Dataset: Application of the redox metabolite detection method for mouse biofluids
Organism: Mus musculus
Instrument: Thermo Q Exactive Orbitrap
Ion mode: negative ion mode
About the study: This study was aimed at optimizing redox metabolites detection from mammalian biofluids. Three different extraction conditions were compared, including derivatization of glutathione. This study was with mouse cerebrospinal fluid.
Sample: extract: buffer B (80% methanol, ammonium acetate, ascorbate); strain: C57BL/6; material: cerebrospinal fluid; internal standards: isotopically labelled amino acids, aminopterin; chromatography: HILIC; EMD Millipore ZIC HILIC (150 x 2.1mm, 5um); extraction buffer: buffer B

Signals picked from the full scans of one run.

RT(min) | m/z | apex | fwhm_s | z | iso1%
14.24 | 122.968 | 1.3e5 | 97 | - | -
14.24 | 313.931 | 4.8e4 | 72 | - | -
14.24 | 127.999 | 2.2e4 | 11 | - | -
14.26 | 204.914 | 6.7e4 | 282 | - | -
14.26 | 214.000 | 4.9e4 | 193 | - | -
14.26 | 239.140 | 4.5e4 | 89 | - | -
14.29 | 100.986 | 1.9e5 | 97 | - | -
14.29 | 235.954 | 3.2e4 | 13 | - | -
14.29 | 234.933 | 2.7e4 | 4 | - | -
14.31 | 126.020 | 2.5e4 | 23 | - | -
14.36 | 194.906 | 5.8e4 | 67 | - | -
14.36 | 394.852 | 3.0e4 | 8 | - | -
14.36 | 125.900 | 2.1e4 | 12 | - | -
14.39 | 90.971 | 2.2e5 | 42 | - | -
14.39 | 93.035 | 8.8e4 | 85 | - | -
14.39 | 220.147 | 3.6e4 | 6 | - | -
14.39 | 149.010 | 3.5e4 | 63 | - | -
14.41 | 149.097 | 2.4e4 | 111 | - | -
14.41 | 151.077 | 2.1e4 | 11 | - | -
14.44 | 145.124 | 2.8e4 | 202 | - | -
14.44 | 172.917 | 2.1e4 | 12 | - | -
14.49 | 135.945 | 2.2e4 | 23 | - | -
14.51 | 129.092 | 1.3e5 | 282 | - | -
14.51 | 185.009 | 2.2e4 | 29 | - | -
14.51 | 93.018 | 2.1e4 | 8 | - | -
14.54 | 128.035 | 1.8e5 | 73 | - | -
14.54 | 396.961 | 5.4e4 | 14 | - | -
14.54 | 134.048 | 4.4e4 | 148 | - | -
14.54 | 176.028 | 2.3e4 | 24 | - | -
14.56 | 91.040 | 3.0e4 | 191 | - | -
14.56 | 400.869 | 2.7e4 | 12 | - | -
14.59 | 115.040 | 9.4e4 | 102 | - | -
14.59 | 125.900 | 2.4e4 | 24 | - | -
14.59 | 332.897 | 2.4e4 | 6 | - | -
14.59 | 117.056 | 2.1e4 | 15 | - | -
14.62 | 146.966 | 5.9e4 | 60 | - | -
14.62 | 288.887 | 2.5e4 | 6 | - | -
14.62 | 166.023 | 2.2e4 | 144 | - | -
14.64 | 101.025 | 8.9e4 | 108 | - | -
14.64 | 220.936 | 2.8e4 | 11 | - | -
14.64 | 138.942 | 2.3e4 | 62 | - | -
14.67 | 93.019 | 3.1e4 | 20 | - | -
14.67 | 144.976 | 2.4e4 | 26 | - | -
14.69 | 94.993 | 1.3e5 | 57 | - | -
14.69 | 301.051 | 2.5e4 | 21 | - | -
14.69 | 197.958 | 2.4e4 | 24 | - | -
14.72 | 238.889 | 2.7e4 | 8 | - | -
14.72 | 178.060 | 2.1e4 | 21 | - | -
14.74 | 101.061 | 1.4e5 | 108 | - | -
14.74 | 87.045 | 1.1e5 | 24 | - | -
14.74 | 111.009 | 8.7e4 | 33 | - | -
14.74 | 131.083 | 8.6e4 | 24 | - | -
14.74 | 74.994 | 6.4e4 | 296 | - | -
14.74 | 205.095 | 5.2e4 | 23 | - | -
14.74 | 235.079 | 3.4e4 | 17 | - | -
14.74 | 159.103 | 2.1e4 | 21 | - | -
14.77 | 174.108 | 3.5e4 | 21 | - | -
14.77 | 127.040 | 2.4e4 | 35 | - | -
14.79 | 195.086 | 6.5e4 | 26 | - | -
14.79 | 124.988 | 2.7e4 | 29 | - | -
14.79 | 161.046 | 2.7e4 | 71 | - | -
14.79 | 245.087 | 2.4e4 | 15 | - | -
14.79 | 152.989 | 2.3e4 | 24 | - | -
14.79 | 130.051 | 2.2e4 | 24 | - | -
14.82 | 96.960 | 2.2e4 | 26 | - | -
14.84 | 138.094 | 4.7e4 | 26 | - | -
14.84 | 251.016 | 2.1e4 | 15 | - | -
14.94 | 96.977 | 7.3e4 | 6 | - | -
14.97 | 135.945 | 2.2e4 | 38 | - | -
14.99 | 235.122 | 5.0e4 | 210 | - | -
14.99 | 220.937 | 2.6e4 | 9 | - | -
15.02 | 93.019 | 2.6e4 | 8 | - | -
15.02 | 199.134 | 2.6e4 | 17 | - | -
15.02 | 352.895 | 2.5e4 | 29 | - | -
15.02 | 306.898 | 2.5e4 | 6 | - | -
15.02 | 224.083 | 2.3e4 | 6 | - | -
15.04 | 87.045 | 1.1e5 | 8 | - | -
15.04 | 111.045 | 2.9e4 | 21 | - | -
15.04 | 153.092 | 2.2e4 | 29 | - | -
15.07 | 122.968 | 1.0e5 | 11 | - | -
15.07 | 148.962 | 3.9e4 | 335 | - | -
15.07 | 165.997 | 2.2e4 | 21 | - | -
15.09 | 183.103 | 2.2e4 | 18 | - | -
15.12 | 140.978 | 1.1e5 | 183 | - | -
15.12 | 350.871 | 2.5e4 | 3 | - | -
15.12 | 93.018 | 2.4e4 | 8 | - | -
15.12 | 241.036 | 2.3e4 | 5 | - | -
15.14 | 310.878 | 2.4e4 | 20 | - | -
15.17 | 156.943 | 1.9e5 | 11 | - | -
15.19 | 121.030 | 2.2e5 | 8 | - | -
15.22 | 128.036 | 1.9e5 | 60 | - | -
15.22 | 111.009 | 8.8e4 | 210 | - | -
15.22 | 93.035 | 8.7e4 | 223 | - | -
15.22 | 134.048 | 3.3e4 | 6 | - | -
15.22 | 93.019 | 2.8e4 | 14 | - | -
15.22 | 117.056 | 2.4e4 | 8 | - | -
15.22 | 114.020 | 2.3e4 | 26 | - | -
15.24 | 129.019 | 1.2e5 | 173 | - | -
15.24 | 147.030 | 1.2e5 | 65 | - | -
15.32 | 416.948 | 1.7e5 | 3 | - | -
